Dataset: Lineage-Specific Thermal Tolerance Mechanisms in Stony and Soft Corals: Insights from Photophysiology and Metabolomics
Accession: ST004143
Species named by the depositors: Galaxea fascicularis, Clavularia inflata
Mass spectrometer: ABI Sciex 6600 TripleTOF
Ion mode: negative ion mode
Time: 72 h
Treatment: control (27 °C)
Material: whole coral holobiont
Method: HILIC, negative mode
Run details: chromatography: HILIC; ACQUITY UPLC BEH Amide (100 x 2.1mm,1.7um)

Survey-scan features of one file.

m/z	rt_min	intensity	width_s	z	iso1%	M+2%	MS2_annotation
838.563	2.32	6.6e4	5	-	-	-
794.566	2.32	5.5e4	4	1	53	30
830.610	2.33	1.1e5	4	-	-	-
842.584	2.33	5.3e4	5	1	47	-
798.560	2.34	9.1e4	4	1	49	-	C42H82NNaO9P-
800.570	2.34	8.5e4	3	-	-	-
436.280	2.34	5.3e4	21	1	24	3	C21H43NO6P-
812.544	2.35	2.1e5	4	1	50	-	C44H79NO10P-
814.553	2.35	1.2e5	4	1	52	-
816.569	2.35	1.2e5	4	1	47	-	C44H83NO10P-
804.602	2.35	1.2e5	4	1	52	-
802.586	2.35	1.2e5	3	-	-	-
657.494	2.35	7.1e4	10	1	44	14
844.600	2.35	6.9e4	4	1	51	40
833.585	2.35	3.2e4	4	-	-	-
818.583	2.37	9.8e4	4	1	48	25
806.586	2.37	4.2e4	3	1	53	26
776.574	2.38	5.3e4	4	1	50	-	C40H80NO7P [M+CH3COO]-
790.556	2.39	9.7e4	4	1	48	29
772.508	2.41	8.1e4	3	1	42	-
620.376	2.41	3.4e4	10	1	35	14
168.032	2.42	6.0e4	8	1	7	6	C4H10NO4S-
254.069	2.42	3.0e4	6	1	10	-
860.596	2.43	1.1e5	4	1	49	-
858.583	2.43	3.7e4	3	-	-	-
744.477	2.44	7.1e4	4	1	44	18
957.552	2.45	1.6e5	11	1	62	26
955.536	2.45	5.1e4	10	1	63	-
832.566	2.46	1.8e5	4	1	55	20
180.032	2.46	3.7e4	8	1	8	-
936.646	2.47	4.4e4	4	1	57	20
1045.564	2.47	4.0e4	4	1	66	53
862.607	2.47	2.9e4	6	1	43	13
912.603	2.48	3.7e4	3	1	52	45
804.537	2.48	3.2e4	4	1	47	22
1019.558	2.50	2.1e5	4	1	65	54
1005.529	2.50	6.0e4	4	1	62	52
1015.557	2.51	7.5e4	9	1	61	-
991.521	2.52	9.0e5	5	1	56	-
993.531	2.53	3.4e6	5	1	52	48
1017.573	2.53	2.3e5	9	1	63	-
979.514	2.55	4.0e4	6	1	62	58
931.537	2.56	1.4e5	7	1	55	30
967.516	2.57	3.0e6	4	1	54	56
965.500	2.57	4.5e5	4	1	61	-
989.542	2.57	3.3e4	7	1	55	-
945.529	2.59	8.0e5	4	1	52	52
943.512	2.59	3.8e5	4	1	57	-
134.047	2.60	1.5e6	7	1	7	-
555.282	2.60	9.1e5	4	1	30	11
941.498	2.60	2.4e5	4	1	57	-
279.037	2.60	5.2e4	4	1	10	28
107.036	2.60	4.3e4	7	-	-	-
951.566	2.60	3.0e4	3	1	39	25
170.023	2.60	3.0e4	6	-	-	-
923.544	2.61	1.9e5	4	1	51	-
925.555	2.61	1.7e5	4	1	50	35
921.524	2.61	1.0e5	4	1	42	-
1163.467	2.61	3.8e4	3	1	98	62
939.483	2.61	3.1e4	3	1	40	-
643.159	2.62	5.3e6	3	1	51	57
919.514	2.62	9.9e4	4	1	51	-
742.235	2.62	9.1e4	2	1	55	29
778.210	2.62	6.4e4	2	1	51	50
667.202	2.63	1.5e5	4	1	58	30
607.179	2.63	4.6e4	4	2	82	-
897.530	2.65	1.1e5	4	1	48	46
527.250	2.68	5.2e4	3	1	28	10
302.065	2.70	3.3e4	8	1	14	34
555.282	2.75	7.1e5	3	1	28	10
130.889	2.78	9.7e4	18	1	11	43
128.892	2.78	8.4e4	18	1	12	-
645.141	2.78	7.3e4	3	1	51	54
678.411	2.82	1.2e5	3	1	42	45
658.167	2.82	3.3e4	3	1	58	61
742.452	2.90	3.5e4	3	1	44	47
659.149	2.92	1.1e5	4	1	50	52
657.134	2.92	3.6e4	4	1	56	-
596.333	2.94	2.8e6	4	1	34	39
546.340	2.94	2.0e5	4	1	37	11
620.376	2.94	1.3e5	4	1	35	8
692.252	2.94	4.1e4	4	1	44	55
690.254	2.94	3.2e4	4	1	52	-
602.296	2.94	3.1e4	4	1	28	60
542.333	2.94	3.0e4	4	1	29	-
671.509	2.95	1.0e5	4	1	42	14
957.470	2.96	3.5e4	7	1	61	53
492.342	2.96	3.1e4	5	1	25	-	C25H51NO6P-
657.495	2.97	8.0e5	5	1	40	13
751.415	2.97	5.3e4	6	1	56	97
490.326	2.97	3.9e4	5	1	27	-
552.361	2.97	3.6e4	4	1	29	48
957.474	2.97	3.0e4	4	1	72	63
570.316	2.98	1.8e5	5	1	35	41
913.577	2.99	2.5e5	4	1	52	18
514.303	2.99	3.3e4	4	1	29	-
464.313	3.00	2.0e6	5	1	25	5	C23H47NO6P-
911.560	3.00	8.3e4	4	1	51	-
558.232	3.01	6.9e4	6	1	41	86
901.601	3.01	3.4e4	3	1	43	-	C44H91N2O12P2-
462.297	3.02	6.6e5	3	1	26	-	C23H45NO6P-
337.138	3.02	3.8e4	3	-	-	-	C16H21N2O6-
500.275	3.02	3.0e4	4	-	-	-
524.333	3.03	1.2e5	3	1	29	39
530.298	3.03	1.1e5	4	1	26	34
586.360	3.03	7.2e4	3	1	25	37
450.295	3.03	7.2e4	3	1	29	-
544.302	3.03	6.0e4	4	1	30	-
558.329	3.04	3.4e5	4	1	31	40
530.203	3.04	8.6e4	4	1	37	96
838.556	3.04	5.8e4	4	1	57	13	C46H81NO10P-
436.282	3.05	4.2e6	4	1	23	4	C21H43NO6P-
873.569	3.05	1.3e5	2	1	46	11	C42H87N2O12P2-
991.461	3.05	1.1e5	2	1	64	49
989.461	3.05	9.3e4	2	1	74	-
959.642	3.05	7.6e4	3	1	47	-
246.137	3.05	6.2e4	3	1	12	32
494.237	3.05	4.3e4	3	1	12	32
1027.436	3.05	3.6e4	2	1	50	53
518.277	3.06	3.5e4	2	-	-	-
582.375	3.08	8.1e5	3	1	33	9
508.338	3.08	8.3e4	5	1	25	4
596.424	3.09	5.8e4	3	1	29	-
581.380	3.10	5.1e4	3	-	-	-
190.053	3.10	3.9e4	3	1	11	5
71.014	3.10	3.3e4	3	-	-	-
229.001	3.10	3.0e4	3	-	-	-
641.500	3.12	2.7e5	4	1	41	13
544.349	3.12	5.5e4	7	1	29	34
554.345	3.13	2.1e6	4	1	30	7
568.396	3.13	1.5e6	4	1	31	8
673.491	3.13	2.3e5	3	1	42	11
494.358	3.13	1.4e5	4	1	28	4
1063.725	3.13	5.8e4	3	1	61	25
1049.677	3.13	5.7e4	4	-	-	-
557.333	3.13	4.3e4	4	-	-	-
696.354	3.13	3.9e4	4	1	47	-
571.385	3.13	3.2e4	3	-	-	-
1035.695	3.14	4.5e4	3	1	62	27
480.308	3.15	6.2e5	5	1	25	5
566.379	3.15	2.6e5	3	1	32	-
246.043	3.15	6.6e4	5	1	11	7
168.066	3.15	5.7e4	4	1	10	-
202.053	3.15	5.3e4	4	1	10	6
492.343	3.15	3.3e4	5	1	27	-
552.328	3.15	3.0e4	3	-	-	-
961.659	3.16	4.8e4	4	1	51	14
939.507	3.17	1.2e5	6	1	58	20
975.485	3.17	1.0e5	5	1	56	52
478.292	3.17	8.6e4	4	1	30	-
1002.502	3.17	5.0e4	4	1	57	-
999.526	3.17	3.2e4	4	1	58	23
540.366	3.18	4.3e6	4	1	29	7
1021.716	3.18	1.5e5	3	1	55	24
543.351	3.18	8.5e4	4	-	-	-
516.319	3.18	7.3e4	4	1	28	37
947.677	3.18	6.2e4	5	1	58	15
698.353	3.18	4.0e4	6	1	33	10
526.345	3.18	3.9e4	6	-	-	-
622.363	3.18	3.7e4	4	1	31	-
395.255	3.18	3.2e4	4	1	21	-
682.376	3.19	8.0e4	4	1	51	29
466.329	3.21	1.2e6	5	1	26	5
464.312	3.22	2.8e5	4	1	26	-
438.297	3.26	6.9e5	4	1	24	4
248.973	3.26	5.2e5	79	-	-	-
657.494	3.26	3.9e4	4	1	41	14
202.027	3.39	4.1e4	51	-	-	-
151.026	3.42	1.0e5	6	1	9	1
733.363	3.44	1.4e5	4	1	41	16
673.341	3.44	1.1e5	4	1	39	13
736.339	3.44	3.0e4	4	1	42	14
203.023	3.55	3.4e4	57	-	-	-
359.013	3.56	3.5e4	49	1	24	20
261.028	3.60	3.9e4	4	1	9	7	C6H13O9S-
776.506	3.61	6.5e4	3	1	46	15
189.040	3.65	1.2e5	3	1	9	2	C7H9O6-
201.026	3.77	2.1e5	58	-	-	-
217.003	3.77	1.6e5	57	-	-	-
572.295	3.78	3.3e4	5	1	33	11
152.039	3.82	2.6e5	5	1	6	6
226.075	3.82	1.3e5	5	1	11	-
524.297	3.83	1.2e5	5	1	28	5
256.085	3.83	3.5e4	6	1	12	7
522.281	3.84	3.9e4	5	1	29	-	C24H45NO9P-
61.989	3.89	3.0e4	67	-	-	-
599.317	3.90	7.4e4	3	1	31	7
359.013	4.28	3.9e4	11	1	24	19
218.103	4.32	4.7e4	3	1	12	2
130.087	4.34	4.2e5	6	1	7	1
176.092	4.36	1.5e5	5	1	8	1
878.563	4.36	8.3e4	4	1	42	29
761.484	4.36	6.2e4	4	1	40	-
527.326	4.36	4.8e4	4	1	22	-
644.405	4.36	4.3e4	4	1	29	-
995.640	4.36	4.1e4	4	1	53	37
293.170	4.36	3.9e4	5	1	15	-
201.025	4.47	2.7e5	24	1	20	16
217.003	4.47	2.1e5	23	1	10	3
359.013	4.48	5.1e4	16	1	24	20
283.129	4.52	8.9e4	4	1	16	2
154.017	4.68	1.1e5	4	1	5	5	C3H8NO4S-
268.996	4.73	3.2e4	3	1	8	8
367.104	4.76	3.5e4	8	-	-	-
667.135	4.94	6.4e4	3	1	23	10
429.134	4.98	6.1e4	5	1	17	4
612.369	5.06	3.8e4	4	-	-	-
675.365	5.08	3.9e4	5	1	32	7
613.359	5.08	3.5e4	2	1	29	4
415.124	5.21	3.4e4	8	1	20	6
244.083	5.31	9.9e5	3	1	11	2	C10H14NO6-
489.171	5.31	9.3e4	2	1	24	-
597.212	5.31	4.3e4	2	1	25	-
611.227	5.31	4.0e4	2	1	29	5
150.056	5.31	3.4e4	3	1	9	-
156.991	5.45	1.9e5	6	1	5	-
294.902	5.45	6.1e4	6	1	7	-
158.973	5.45	3.8e4	5	-	-	-
350.868	5.45	3.3e4	6	1	6	34
408.909	5.45	3.2e4	5	1	11	35
252.892	5.45	3.2e4	8	1	4	29
392.878	5.46	5.6e4	5	1	10	-
334.837	5.46	4.0e4	8	1	5	-
394.868	5.46	3.2e4	6	1	9	-
296.889	5.46	3.2e4	6	-	-	-
310.933	5.46	3.2e4	5	1	7	25
236.861	5.47	8.1e4	10	1	3	24
336.822	5.47	3.0e4	8	-	-	-
587.181	5.54	1.4e5	4	1	26	6	C22H35O18-
647.200	5.54	3.2e4	4	1	25	6
337.077	5.80	1.0e5	3	1	13	4	C12H17O11-
243.098	5.81	1.5e5	4	1	13	2
295.006	5.81	6.0e4	3	1	11	11	C8H11N2O6S2-
317.055	5.83	6.6e5	3	1	11	6	C9H17O10S-
158.045	5.84	3.0e4	5	1	7	-	C6H8NO4-
188.939	5.89	4.8e4	4	-	-	-
228.931	5.89	3.0e4	3	-	-	-
270.941	5.90	5.5e4	4	1	4	-
310.934	5.90	3.8e4	3	-	-	-
294.902	5.90	3.2e4	3	-	-	-
376.905	5.90	3.1e4	3	-	-	-
352.943	5.91	6.7e4	4	1	7	-
204.970	5.91	5.6e4	5	-	-	-
392.936	5.91	3.9e4	4	1	9	-
434.945	5.92	7.8e4	5	1	12	-
474.938	5.92	3.6e4	4	1	18	-
540.908	5.92	3.2e4	4	1	12	-
622.911	5.93	5.1e4	4	1	13	-
99.006	5.94	4.7e4	13	-	-	-
328.983	5.95	2.8e5	11	-	-	-
598.950	5.95	1.4e5	10	1	15	6
786.917	5.95	7.8e4	9	1	20	7
720.946	5.95	6.2e4	9	-	-	-
638.942	5.95	6.1e4	10	-	-	-
704.915	5.95	6.0e4	6	1	18	-
908.911	5.95	3.8e4	9	-	-	-
826.908	5.95	3.4e4	9	-	-	-
974.883	5.95	3.3e4	8	-	-	-
532.979	5.96	2.0e5	10	1	14	4
659.948	5.96	3.1e4	8	-	-	-
990.913	5.96	3.0e4	8	-	-	-
639.951	5.98	6.3e4	8	-	-	-
692.935	5.98	3.2e4	7	-	-	-
733.937	5.99	4.5e4	8	-	-	-
1073.931	5.99	2.9e4	5	1	57	-
345.014	6.00	6.0e5	9	-	-	-
492.987	6.00	5.1e5	9	1	13	4
680.954	6.00	2.7e5	9	-	-	-
950.923	6.00	1.3e5	7	1	27	-
721.953	6.00	1.1e5	7	-	-	-
868.919	6.00	1.1e5	8	1	23	-
802.948	6.00	9.1e4	9	-	-	-
856.938	6.00	6.8e4	6	1	17	-
774.938	6.00	5.7e4	6	-	-	-
1048.956	6.00	5.6e4	6	1	70	16
586.969	6.00	4.9e4	6	-	-	-
741.952	6.00	4.2e4	7	-	-	-
606.966	6.00	4.1e4	7	-	-	-
700.950	6.00	3.9e4	8	-	-	-
991.921	6.00	3.9e4	6	-	-	-
722.457	6.00	3.4e4	6	-	-	-
823.953	6.00	3.2e4	5	-	-	-
792.477	6.00	2.9e4	4	-	-	-
141.017	6.01	3.0e6	8	1	5	1
656.993	6.01	6.5e5	7	1	19	5
410.985	6.01	6.3e5	9	1	11	3
820.998	6.01	5.4e5	5	1	22	8
509.018	6.01	3.4e5	7	1	12	3
844.959	6.01	2.9e5	6	1	23	6
762.956	6.01	2.8e5	7	1	18	5
926.962	6.01	2.8e5	5	1	25	7
696.985	6.01	2.7e5	7	1	33	6
778.988	6.01	2.3e5	7	1	35	8
1008.964	6.01	2.1e5	5	1	27	10
803.955	6.01	1.3e5	5	1	13	-
591.020	6.01	1.2e5	7	1	15	3
709.974	6.01	1.2e5	5	1	13	-
1032.925	6.01	1.2e5	6	1	31	7
668.972	6.01	1.0e5	6	-	-	-
750.976	6.01	1.0e5	4	1	13	-
627.971	6.01	8.8e4	6	1	9	-
791.974	6.01	7.0e4	4	1	15	-
647.967	6.01	6.4e4	7	-	-	-
938.944	6.01	6.4e4	4	1	19	-
897.940	6.01	6.1e4	5	1	20	-
832.975	6.01	5.7e4	4	-	-	-
615.985	6.01	5.0e4	9	-	-	-
1125.046	6.01	4.8e4	3	1	29	-
873.978	6.01	4.8e4	4	-	-	-
909.918	6.01	4.7e4	6	1	27	-
710.476	6.01	3.9e4	5	-	-	-
914.975	6.01	3.5e4	2	-	-	-
763.455	6.01	3.3e4	6	-	-	-
1056.885	6.01	3.3e4	7	1	27	-
751.477	6.01	3.2e4	4	-	-	-
669.471	6.01	3.2e4	5	-	-	-
942.992	6.01	3.1e4	6	1	83	-
857.441	6.01	3.0e4	5	-	-	-
305.022	6.02	2.1e6	6	1	10	2
387.024	6.02	1.9e6	6	1	12	2
551.029	6.02	1.4e6	5	1	18	4
469.027	6.02	1.3e6	5	1	15	3
633.032	6.02	1.1e6	5	1	21	6
223.019	6.02	1.1e6	7	1	8	1
715.035	6.02	8.2e5	4	1	22	6
574.990	6.02	7.2e5	7	1	16	4
738.996	6.02	6.5e5	6	1	22	6
797.036	6.02	4.0e5	4	1	22	6
903.000	6.02	3.9e5	5	1	25	11
427.016	6.02	3.8e5	8	1	12	2
985.003	6.02	2.5e5	4	1	27	11
879.038	6.02	2.3e5	4	1	22	-
1090.966	6.02	1.5e5	5	1	26	10
1067.005	6.02	1.4e5	4	1	28	12
961.042	6.02	1.4e5	4	1	27	9
860.990	6.02	1.3e5	7	1	47	10
884.951	6.02	1.2e5	7	1	77	19
1172.968	6.02	9.7e4	4	1	32	-
966.952	6.02	9.5e4	6	1	52	14
181.008	6.02	9.1e4	11	1	5	-
1114.926	6.02	8.2e4	5	1	35	10
1043.045	6.02	8.0e4	4	1	25	-
815.937	6.02	7.2e4	6	1	25	-
1149.012	6.02	7.0e4	4	1	34	-
688.969	6.02	5.3e4	6	-	-	-
1196.930	6.02	4.8e4	5	1	40	-
1020.942	6.02	3.5e4	4	1	17	-
804.455	6.02	3.3e4	6	2	54	-
782.950	6.02	3.1e4	6	-	-	-
845.461	6.02	3.0e4	5	-	-	-
263.011	6.03	2.9e5	9	-	-	-
346.017	6.03	5.5e4	9	-	-	-
729.969	6.03	4.5e4	6	-	-	-
614.982	6.04	2.8e5	9	-	-	-
681.955	6.04	4.3e4	9	1	24	-
450.976	6.05	1.5e5	11	-	-	-
246.980	6.06	2.5e5	13	1	5	-
368.974	6.06	1.4e5	12	-	-	-
516.948	6.06	9.6e4	4	-	-	-
622.912	6.06	5.3e4	3	-	-	-
556.940	6.06	4.4e4	4	-	-	-
286.972	6.07	9.6e4	4	1	4	-
434.945	6.07	8.3e4	4	1	7	-
352.943	6.07	6.8e4	4	1	5	-
474.938	6.07	3.8e4	4	1	9	-
540.909	6.07	3.5e4	3	-	-	-
270.941	6.08	5.8e4	4	1	5	-
204.970	6.08	5.7e4	5	-	-	-
392.936	6.08	3.9e4	4	-	-	-
310.933	6.09	3.8e4	4	-	-	-
294.902	6.09	3.7e4	4	-	-	-
376.905	6.09	3.3e4	4	1	6	-
400.866	6.09	3.1e4	3	-	-	-
188.939	6.10	5.2e4	5	1	3	1
228.931	6.10	3.6e4	4	-	-	-
719.222	6.16	3.7e4	4	1	28	7
865.290	6.16	3.5e4	4	1	38	12
145.061	6.17	6.4e4	15	1	7	-
487.175	6.26	3.1e4	10	1	21	-
146.045	6.34	4.6e4	6	1	7	1
186.040	6.65	5.2e4	4	1	10	2
772.334	6.81	4.5e4	2	1	37	9
96.961	6.84	8.4e5	3	-	-	-
194.927	6.84	1.6e5	4	1	2	11
79.957	6.84	6.1e4	3	-	-	-
98.956	6.84	4.9e4	4	-	-	-
174.937	6.84	3.9e4	7	-	-	-
606.070	6.88	3.3e4	4	1	19	5
238.892	6.90	9.2e5	3	1	0	2
260.872	6.90	3.2e4	4	-	-	-
478.787	6.90	3.0e4	2	-	-	-
298.857	6.90	3.0e4	2	-	-	-
515.161	7.87	3.1e5	6	1	24	5
318.857	7.96	6.5e4	4	-	-	-
201.025	7.98	3.9e4	219	-	-	-
644.203	8.09	6.0e4	3	1	32	7
172.957	9.71	3.3e4	28	-	-	-
154.947	9.71	3.3e4	14	-	-	-
194.905	9.87	2.9e4	135	-	-	-
